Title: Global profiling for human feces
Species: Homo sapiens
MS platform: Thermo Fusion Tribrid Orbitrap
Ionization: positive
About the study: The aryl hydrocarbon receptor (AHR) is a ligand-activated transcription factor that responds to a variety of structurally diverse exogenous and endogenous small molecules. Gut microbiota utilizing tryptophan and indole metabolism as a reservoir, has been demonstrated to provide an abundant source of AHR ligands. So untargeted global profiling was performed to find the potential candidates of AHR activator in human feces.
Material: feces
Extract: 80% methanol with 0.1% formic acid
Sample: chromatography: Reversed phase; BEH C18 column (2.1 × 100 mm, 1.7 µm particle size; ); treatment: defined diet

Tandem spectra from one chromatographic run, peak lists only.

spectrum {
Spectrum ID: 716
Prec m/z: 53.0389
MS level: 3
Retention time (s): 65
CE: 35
        mz     I(rel)
---------------------
    51.023         24
    53.039        100
}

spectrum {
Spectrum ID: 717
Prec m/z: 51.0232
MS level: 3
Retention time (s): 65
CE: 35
        mz     I(rel)
---------------------
    50.015         63
    51.023        100
}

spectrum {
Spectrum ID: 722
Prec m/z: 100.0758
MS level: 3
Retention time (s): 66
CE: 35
        mz     I(rel)
---------------------
    55.055         15
    56.050         54
    81.467          7
    82.066         10
    82.933          8
    97.206          7
   100.076        100
}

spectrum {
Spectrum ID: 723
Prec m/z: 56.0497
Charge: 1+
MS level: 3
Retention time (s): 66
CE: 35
        mz     I(rel)
---------------------
    52.010         27
    56.050        100
}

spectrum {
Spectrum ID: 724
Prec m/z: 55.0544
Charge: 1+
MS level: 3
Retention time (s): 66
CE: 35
        mz     I(rel)
---------------------
    52.852        100
}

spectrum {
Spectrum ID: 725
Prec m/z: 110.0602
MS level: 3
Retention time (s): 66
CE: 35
        mz     I(rel)
---------------------
    52.058          3
    55.055          4
    67.042          9
    72.859          3
    82.066         11
    92.049          3
    97.239          3
   110.060        100
}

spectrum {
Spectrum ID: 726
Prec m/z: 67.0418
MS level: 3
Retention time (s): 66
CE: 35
        mz     I(rel)
---------------------
    50.619         16
    53.039         29
    65.069         17
    67.042        100
}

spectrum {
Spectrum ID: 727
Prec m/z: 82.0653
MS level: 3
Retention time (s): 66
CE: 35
        mz     I(rel)
---------------------
    55.055         20
    67.042         65
    80.052         17
    82.065        100
}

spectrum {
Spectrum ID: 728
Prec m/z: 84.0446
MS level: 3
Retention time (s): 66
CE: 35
        mz     I(rel)
---------------------
    56.050        100
    84.044         57
}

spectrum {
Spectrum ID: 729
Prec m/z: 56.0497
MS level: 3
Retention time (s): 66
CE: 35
        mz     I(rel)
---------------------
    51.023         44
    51.448         45
    52.844         54
    53.757         49
    56.050        100
}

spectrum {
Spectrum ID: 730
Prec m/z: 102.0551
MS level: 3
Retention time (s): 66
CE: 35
        mz     I(rel)
---------------------
    51.160         84
    56.024         67
    56.050         80
    56.297         74
    58.718         72
    58.989         71
    59.909         83
    60.822         70
    61.809         83
    61.858         88
    62.132         77
    66.750         76
    69.728         84
    72.508         80
    74.443         74
    82.134         73
    87.781         70
    89.073         64
    90.993         63
    91.714         72
    97.494         78
   100.364        100
}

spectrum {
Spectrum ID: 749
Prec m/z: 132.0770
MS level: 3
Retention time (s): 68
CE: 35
        mz     I(rel)
---------------------
    53.181          3
    53.721          3
    68.407          3
    87.056          8
    90.055        100
   108.188          4
   132.078         14
}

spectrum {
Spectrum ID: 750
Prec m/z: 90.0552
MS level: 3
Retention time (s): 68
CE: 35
        mz     I(rel)
---------------------
    51.878        100
    69.989         95
    77.578         93
}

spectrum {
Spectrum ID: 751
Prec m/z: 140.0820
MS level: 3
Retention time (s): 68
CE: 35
        mz     I(rel)
---------------------
    54.034          7
    56.050          6
    60.114          2
    69.045          4
    71.061        100
    80.750          2
    99.055          4
   140.082          4
}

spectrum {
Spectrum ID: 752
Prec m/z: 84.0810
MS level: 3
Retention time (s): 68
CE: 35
        mz     I(rel)
---------------------
    55.054          9
    56.050         65
    65.039          1
    67.054          4
    69.057          2
    82.066          1
    84.081        100
}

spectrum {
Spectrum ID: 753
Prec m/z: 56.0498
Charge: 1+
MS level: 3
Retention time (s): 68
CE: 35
        mz     I(rel)
---------------------
    51.935         16
    52.093         15
    53.282         14
    54.374         17
    54.437         18
    54.443         14
    56.050        100
}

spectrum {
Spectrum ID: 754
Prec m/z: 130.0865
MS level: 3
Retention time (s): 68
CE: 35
        mz     I(rel)
---------------------
    53.653         19
    84.081        100
    91.406         24
}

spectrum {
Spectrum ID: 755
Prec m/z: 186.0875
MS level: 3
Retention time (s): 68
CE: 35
        mz     I(rel)
---------------------
    50.419         47
    60.268         44
    75.963         55
    79.744         44
    87.056         57
    99.303         56
   107.128         49
   129.671         49
   148.183         77
   178.273        100
}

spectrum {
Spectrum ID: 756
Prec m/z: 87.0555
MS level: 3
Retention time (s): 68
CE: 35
        mz     I(rel)
---------------------
    53.703         92
    58.029        100
}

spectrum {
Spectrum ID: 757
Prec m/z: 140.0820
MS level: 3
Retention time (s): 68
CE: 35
        mz     I(rel)
---------------------
    54.993         27
    69.045        100
    71.061         43
}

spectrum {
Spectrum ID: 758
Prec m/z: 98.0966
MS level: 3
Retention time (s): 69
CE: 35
        mz     I(rel)
---------------------
    51.807          2
    56.050          3
    68.050          4
    70.065         58
    96.081          3
    98.097        100
}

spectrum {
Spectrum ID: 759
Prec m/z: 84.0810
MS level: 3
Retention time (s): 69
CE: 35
        mz     I(rel)
---------------------
    55.532          3
    74.282          3
    82.065         14
    84.081        100
}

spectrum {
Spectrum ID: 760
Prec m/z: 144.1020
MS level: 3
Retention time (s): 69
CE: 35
        mz     I(rel)
---------------------
    54.116         29
    60.074         29
    81.071         35
    83.203         32
    84.081         36
    98.097         98
   104.048         32
   137.383         37
   144.102        100
}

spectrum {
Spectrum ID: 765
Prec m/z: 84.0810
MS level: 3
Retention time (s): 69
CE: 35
        mz     I(rel)
---------------------
    55.054          9
    56.050         65
    65.039          1
    67.054          4
    69.057          2
    82.065          1
    84.081        100
}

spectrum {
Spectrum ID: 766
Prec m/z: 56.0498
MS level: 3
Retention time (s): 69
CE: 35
        mz     I(rel)
---------------------
    54.328         17
    56.050        100
}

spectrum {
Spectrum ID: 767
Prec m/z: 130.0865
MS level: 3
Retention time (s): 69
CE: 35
        mz     I(rel)
---------------------
    51.944         23
    84.080        100
   127.936         21
}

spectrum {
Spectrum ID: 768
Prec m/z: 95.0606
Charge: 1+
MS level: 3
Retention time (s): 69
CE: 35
        mz     I(rel)
---------------------
    50.682          2
    54.034         23
    68.050         28
    78.035          3
    83.138          2
    95.061        100
}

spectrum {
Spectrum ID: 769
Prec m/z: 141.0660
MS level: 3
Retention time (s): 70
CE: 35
        mz     I(rel)
---------------------
    95.061         87
    96.068         78
   123.093         12
   141.066        100
}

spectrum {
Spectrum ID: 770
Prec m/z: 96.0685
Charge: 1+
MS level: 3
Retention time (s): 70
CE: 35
        mz     I(rel)
---------------------
    54.034         90
    55.042         24
    68.050        100
    71.453          7
    76.341          7
    81.045         25
    96.068         53
}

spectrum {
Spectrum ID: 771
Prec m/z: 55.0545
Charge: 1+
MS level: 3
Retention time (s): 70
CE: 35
        mz     I(rel)
---------------------
    50.034         90
    51.734         97
    51.955         89
    52.607        100
    52.886         91
}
